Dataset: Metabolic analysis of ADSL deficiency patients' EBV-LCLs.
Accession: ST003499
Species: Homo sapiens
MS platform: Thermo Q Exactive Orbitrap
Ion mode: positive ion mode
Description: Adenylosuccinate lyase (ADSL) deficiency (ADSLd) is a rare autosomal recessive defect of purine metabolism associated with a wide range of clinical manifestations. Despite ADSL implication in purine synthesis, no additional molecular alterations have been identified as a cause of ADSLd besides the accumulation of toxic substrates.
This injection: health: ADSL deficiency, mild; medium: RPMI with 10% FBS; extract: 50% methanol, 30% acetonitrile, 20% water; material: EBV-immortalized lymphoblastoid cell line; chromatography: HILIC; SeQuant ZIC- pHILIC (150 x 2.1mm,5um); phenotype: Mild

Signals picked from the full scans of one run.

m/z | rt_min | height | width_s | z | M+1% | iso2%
391.053 | 6.92 | 1.9e5 | 18 | - | - | -
282.119 | 6.92 | 1.7e5 | 30 | - | - | -
287.044 | 6.92 | 1.4e5 | 13 | - | - | -
505.048 | 6.92 | 8.3e4 | 20 | - | - | -
122.081 | 6.95 | 8.2e5 | 5 | - | - | -
444.057 | 6.95 | 5.0e5 | 16 | 1 | 12 | -
497.060 | 6.95 | 4.7e5 | 21 | - | - | -
718.021 | 6.95 | 3.8e5 | 25 | - | - | -
720.019 | 6.95 | 3.1e5 | 23 | - | - | -
336.053 | 6.95 | 3.0e5 | 18 | - | - | -
393.051 | 6.95 | 2.6e5 | 14 | - | - | -
198.011 | 6.95 | 2.3e5 | 24 | - | - | -
179.040 | 6.95 | 1.8e5 | 16 | - | - | -
450.048 | 6.95 | 1.6e5 | 15 | - | - | -
603.066 | 6.95 | 1.4e5 | 14 | - | - | -
283.050 | 6.95 | 1.2e5 | 16 | - | - | -
656.069 | 6.95 | 1.2e5 | 13 | - | - | -
551.061 | 6.95 | 1.1e5 | 16 | - | - | -
343.005 | 6.95 | 9.3e4 | 19 | - | - | -
724.012 | 6.95 | 8.8e4 | 21 | - | - | -
79.229 | 6.95 | 8.6e4 | 14 | - | - | -
501.054 | 6.97 | 4.8e5 | 19 | - | - | -
707.075 | 6.97 | 4.7e5 | 18 | - | - | -
721.054 | 6.97 | 3.2e5 | 18 | - | - | -
503.051 | 6.97 | 2.3e5 | 21 | - | - | -
552.060 | 6.97 | 2.3e5 | 16 | - | - | -
177.043 | 6.97 | 2.1e5 | 16 | - | - | -
553.059 | 6.97 | 2.0e5 | 13 | - | - | -
658.066 | 6.97 | 1.6e5 | 15 | - | - | -
714.027 | 6.97 | 1.5e5 | 26 | - | - | -
716.024 | 6.99 | 3.1e5 | 21 | - | - | -
212.064 | 6.99 | 1.2e5 | 20 | - | - | -
88.076 | 7.01 | 8.9e5 | 6 | - | - | -
215.125 | 7.01 | 3.6e5 | 23 | - | - | -
212.087 | 7.01 | 2.5e5 | 13 | - | - | -
107.060 | 7.01 | 7.9e4 | 46 | - | - | -
212.085 | 7.03 | 2.8e5 | 40 | - | - | -
483.408 | 7.03 | 8.6e4 | 45 | - | - | -
126.136 | 7.05 | 8.7e5 | 26 | - | - | -
199.108 | 7.05 | 2.0e5 | 25 | - | - | -
204.087 | 7.05 | 1.7e5 | 28 | - | - | -
118.123 | 7.05 | 1.5e5 | 24 | - | - | -
212.128 | 7.05 | 1.4e5 | 15 | - | - | -
168.123 | 7.05 | 1.3e5 | 21 | - | - | -
212.061 | 7.07 | 8.1e4 | 6 | - | - | -
123.055 | 7.09 | 3.1e5 | 9 | - | - | -
212.105 | 7.09 | 2.0e5 | 15 | - | - | -
212.081 | 7.09 | 1.0e5 | 16 | - | - | -
540.447 | 7.09 | 8.4e4 | 20 | - | - | -
395.356 | 7.09 | 8.0e4 | 21 | - | - | -
146.081 | 7.11 | 2.5e5 | 33 | - | - | -
280.165 | 7.11 | 1.7e5 | 18 | - | - | -
246.134 | 7.11 | 9.3e4 | 13 | - | - | -
254.140 | 7.11 | 9.1e4 | 34 | - | - | -
365.207 | 7.11 | 8.2e4 | 55 | - | - | -
279.159 | 7.13 | 3.0e5 | 160 | - | - | -
313.176 | 7.13 | 2.9e5 | 174 | - | - | -
256.165 | 7.13 | 2.8e5 | 16 | - | - | -
292.036 | 7.13 | 2.0e5 | 14 | - | - | -
123.092 | 7.13 | 1.9e5 | 34 | - | - | -
198.862 | 7.13 | 1.5e5 | 6 | - | - | -
250.988 | 7.13 | 1.4e5 | 9 | - | - | -
228.123 | 7.13 | 1.3e5 | 20 | - | - | -
112.051 | 7.13 | 1.3e5 | 19 | - | - | -
342.202 | 7.13 | 1.3e5 | 10 | - | - | -
183.102 | 7.13 | 9.7e4 | 10 | - | - | -
229.118 | 7.13 | 9.1e4 | 11 | - | - | -
247.129 | 7.13 | 9.1e4 | 10 | - | - | -
215.103 | 7.13 | 9.1e4 | 10 | - | - | -
244.118 | 7.13 | 9.0e4 | 14 | - | - | -
172.110 | 7.13 | 8.4e4 | 26 | - | - | -
225.123 | 7.13 | 8.4e4 | 19 | - | - | -
163.054 | 7.13 | 8.3e4 | 11 | - | - | -
144.079 | 7.13 | 8.3e4 | 19 | - | - | -
294.032 | 7.13 | 8.2e4 | 15 | - | - | -
172.170 | 7.13 | 8.1e4 | 24 | - | - | -
242.158 | 7.13 | 7.9e4 | 25 | - | - | -
155.081 | 7.13 | 7.8e4 | 5 | - | - | -
261.121 | 7.15 | 4.5e5 | 11 | - | - | -
332.185 | 7.15 | 3.0e5 | 156 | 1 | 27 | -
257.149 | 7.15 | 2.7e5 | 39 | - | - | -
122.076 | 7.15 | 2.7e5 | 8 | - | - | -
144.063 | 7.15 | 2.4e5 | 13 | - | - | -
270.181 | 7.15 | 2.0e5 | 13 | - | - | -
188.092 | 7.15 | 1.8e5 | 19 | - | - | -
196.865 | 7.15 | 1.7e5 | 6 | - | - | -
139.050 | 7.15 | 1.4e5 | 21 | - | - | -
349.994 | 7.15 | 1.3e5 | 11 | - | - | -
229.155 | 7.15 | 1.3e5 | 14 | - | - | -
351.991 | 7.15 | 1.1e5 | 8 | - | - | -
298.097 | 7.15 | 1.1e5 | 8 | - | - | -
190.127 | 7.15 | 1.1e5 | 21 | - | - | -
271.129 | 7.15 | 1.1e5 | 23 | - | - | -
181.097 | 7.15 | 1.0e5 | 26 | - | - | -
200.128 | 7.15 | 9.7e4 | 16 | - | - | -
306.181 | 7.15 | 9.6e4 | 21 | - | - | -
537.166 | 7.15 | 9.4e4 | 24 | - | - | -
218.110 | 7.15 | 8.5e4 | 16 | - | - | -
203.103 | 7.15 | 8.2e4 | 20 | - | - | -
188.128 | 7.15 | 8.1e4 | 18 | - | - | -
165.102 | 7.15 | 7.8e4 | 18 | - | - | -
360.213 | 7.17 | 1.5e5 | 9 | - | - | -
169.097 | 7.17 | 1.2e5 | 9 | - | - | -
225.087 | 7.17 | 1.2e5 | 10 | - | - | -
236.113 | 7.17 | 9.2e4 | 20 | - | - | -
611.184 | 7.17 | 8.4e4 | 28 | - | - | -
101.074 | 7.17 | 7.9e4 | 21 | - | - | -
195.123 | 7.20 | 4.6e5 | 185 | - | - | -
98.984 | 7.20 | 2.7e5 | 9 | - | - | -
142.086 | 7.20 | 2.3e5 | 29 | - | - | -
190.050 | 7.20 | 1.3e5 | 10 | - | - | -
210.170 | 7.20 | 1.1e5 | 16 | - | - | -
220.182 | 7.20 | 1.1e5 | 46 | - | - | -
228.269 | 7.20 | 1.1e5 | 34 | - | - | -
240.171 | 7.20 | 1.0e5 | 23 | - | - | -
120.066 | 7.20 | 9.7e4 | 14 | - | - | -
131.082 | 7.20 | 8.6e4 | 18 | - | - | -
391.284 | 7.22 | 1.8e5 | 38 | - | - | -
273.134 | 7.22 | 8.4e4 | 15 | - | - | -
288.253 | 7.22 | 8.2e4 | 19 | - | - | -
183.078 | 7.22 | 8.1e4 | 6 | - | - | -
122.076 | 7.24 | 4.5e5 | 26 | - | - | -
350.326 | 7.24 | 2.0e5 | 134 | - | - | -
115.095 | 7.24 | 9.0e4 | 18 | - | - | -
169.134 | 7.24 | 8.7e4 | 20 | - | - | -
221.138 | 7.24 | 8.7e4 | 23 | - | - | -
122.067 | 7.26 | 3.7e5 | 11 | - | - | -
610.183 | 7.26 | 1.3e5 | 36 | - | - | -
122.085 | 7.28 | 8.5e5 | 21 | - | - | -
128.071 | 7.28 | 5.9e5 | 25 | - | - | -
90.055 | 7.28 | 3.0e5 | 6 | - | - | -
98.984 | 7.28 | 2.6e5 | 9 | - | - | -
185.092 | 7.28 | 1.4e5 | 6 | - | - | -
102.068 | 7.28 | 9.8e4 | 8 | - | - | -
104.067 | 7.28 | 9.2e4 | 13 | - | - | -
122.094 | 7.30 | 4.2e5 | 5 | - | - | -
208.119 | 7.30 | 1.1e5 | 18 | - | - | -
168.066 | 7.30 | 8.9e4 | 31 | - | - | -
223.108 | 7.32 | 1.6e5 | 13 | - | - | -
106.086 | 7.32 | 1.3e5 | 8 | - | - | -
439.382 | 7.32 | 1.2e5 | 6 | - | - | -
236.073 | 7.32 | 1.1e5 | 15 | - | - | -
113.071 | 7.32 | 1.0e5 | 11 | - | - | -
167.094 | 7.32 | 1.0e5 | 11 | - | - | -
191.093 | 7.34 | 1.7e5 | 11 | - | - | -
271.166 | 7.34 | 1.7e5 | 159 | - | - | -
87.044 | 7.34 | 1.4e5 | 19 | - | - | -
223.169 | 7.34 | 1.3e5 | 9 | - | - | -
320.243 | 7.34 | 1.1e5 | 16 | - | - | -
184.097 | 7.34 | 1.1e5 | 34 | - | - | -
158.096 | 7.34 | 9.3e4 | 31 | - | - | -
315.158 | 7.36 | 5.4e5 | 29 | - | - | -
162.095 | 7.36 | 2.6e5 | 6 | - | - | -
452.394 | 7.36 | 2.1e5 | 159 | - | - | -
248.027 | 7.36 | 1.3e5 | 11 | - | - | -
119.049 | 7.36 | 1.0e5 | 16 | - | - | -
165.055 | 7.38 | 7.8e5 | 20 | 1 | 14 | -
122.045 | 7.38 | 3.3e5 | 14 | - | - | -
123.044 | 7.38 | 2.2e5 | 18 | - | - | -
122.089 | 7.38 | 1.8e5 | 21 | - | - | -
137.079 | 7.38 | 1.5e5 | 11 | - | - | -
158.118 | 7.38 | 1.2e5 | 15 | - | - | -
170.129 | 7.38 | 1.2e5 | 24 | - | - | -
162.132 | 7.40 | 6.7e5 | 8 | - | - | -
122.095 | 7.40 | 5.3e5 | 14 | - | - | -
122.067 | 7.40 | 5.2e5 | 11 | - | - | -
126.055 | 7.40 | 4.5e5 | 184 | - | - | -
226.045 | 7.40 | 1.6e5 | 15 | - | - | -
235.154 | 7.40 | 1.4e5 | 23 | - | - | -
107.070 | 7.40 | 1.3e5 | 8 | - | - | -
147.044 | 7.40 | 1.2e5 | 13 | - | - | -
225.029 | 7.40 | 1.2e5 | 11 | - | - | -
224.186 | 7.40 | 1.1e5 | 16 | - | - | -
118.065 | 7.40 | 1.0e5 | 29 | - | - | -
162.102 | 7.43 | 5.8e5 | 16 | - | - | -
122.096 | 7.43 | 4.2e5 | 20 | - | - | -
98.984 | 7.43 | 2.2e5 | 5 | - | - | -
200.059 | 7.43 | 2.0e5 | 24 | - | - | -
167.082 | 7.43 | 1.9e5 | 34 | - | - | -
163.123 | 7.43 | 1.4e5 | 9 | - | - | -
97.991 | 7.43 | 1.3e5 | 14 | - | - | -
90.055 | 7.45 | 2.2e5 | 8 | - | - | -
191.082 | 7.45 | 1.1e5 | 33 | - | - | -
177.055 | 7.45 | 1.0e5 | 30 | - | - | -
155.082 | 7.45 | 7.9e4 | 14 | - | - | -
122.119 | 7.47 | 2.5e5 | 21 | - | - | -
208.108 | 7.47 | 2.5e5 | 137 | - | - | -
162.148 | 7.47 | 2.0e5 | 11 | - | - | -
229.141 | 7.47 | 1.6e5 | 14 | - | - | -
165.120 | 7.47 | 1.5e5 | 14 | - | - | -
198.185 | 7.47 | 1.3e5 | 110 | - | - | -
165.102 | 7.47 | 7.9e4 | 9 | - | - | -
191.093 | 7.49 | 2.0e5 | 19 | - | - | -
504.291 | 7.49 | 1.1e5 | 5 | - | - | -
162.092 | 7.51 | 8.3e5 | 14 | 1 | 6 | -
162.168 | 7.51 | 4.9e5 | 10 | - | - | -
162.100 | 7.51 | 3.3e5 | 21 | - | - | -
122.097 | 7.51 | 2.7e5 | 10 | - | - | -
80.049 | 7.51 | 1.5e5 | 13 | - | - | -
168.123 | 7.51 | 1.3e5 | 11 | - | - | -
